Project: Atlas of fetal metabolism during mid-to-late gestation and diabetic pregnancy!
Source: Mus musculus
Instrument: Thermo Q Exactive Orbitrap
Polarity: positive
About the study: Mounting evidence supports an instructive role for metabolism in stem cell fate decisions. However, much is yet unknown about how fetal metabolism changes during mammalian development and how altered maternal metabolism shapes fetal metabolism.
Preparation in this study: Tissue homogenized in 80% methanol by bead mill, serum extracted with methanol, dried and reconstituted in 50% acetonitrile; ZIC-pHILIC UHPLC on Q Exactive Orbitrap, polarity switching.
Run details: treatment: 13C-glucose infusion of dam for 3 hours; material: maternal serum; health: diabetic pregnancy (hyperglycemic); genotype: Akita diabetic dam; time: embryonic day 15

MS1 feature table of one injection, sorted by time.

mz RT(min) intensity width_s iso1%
413.3717 4.44 2.4e4 32 -
204.1985 4.49 3.3e5 16 9
250.0499 4.49 1.9e5 82 -
204.1035 4.49 1.3e5 25 -
204.1431 4.49 1.0e5 35 -
341.1552 4.49 9.3e4 16 -
132.0909 4.49 8.9e4 13 -
342.3099 4.49 6.3e4 44 31
120.1017 4.49 5.2e4 22 -
176.0652 4.49 4.9e4 25 -
445.1628 4.49 4.2e4 66 -
423.1813 4.49 4.1e4 160 -
382.1987 4.49 4.0e4 63 -
200.1753 4.49 2.9e4 19 -
420.1778 4.49 2.7e4 19 -
274.1748 4.49 2.0e4 44 -
277.0937 4.49 2.0e4 32 -
387.1514 4.49 1.6e4 19 -
204.0916 4.55 3.2e5 29 10
132.0622 4.55 2.6e5 19 -
455.1863 4.55 1.2e5 22 22
144.0830 4.55 6.8e4 29 -
161.0915 4.55 6.7e4 35 -
121.0879 4.55 6.3e4 19 -
439.1838 4.55 5.6e4 22 -
144.0955 4.55 5.0e4 29 -
250.0787 4.55 4.3e4 16 -
132.1143 4.55 4.1e4 41 -
341.0122 4.55 2.4e4 25 -
136.0752 4.55 2.2e4 31 -
267.1190 4.55 1.6e4 25 -
204.2012 4.60 3.2e5 19 10
204.1322 4.60 3.0e5 38 -
132.1192 4.60 2.9e5 31 10
132.1423 4.60 2.9e5 38 -
132.0863 4.60 2.6e5 19 8
217.0674 4.60 1.3e5 32 -
193.0941 4.60 1.3e5 73 -
121.1076 4.60 1.1e5 31 -
168.0762 4.60 1.0e5 38 -
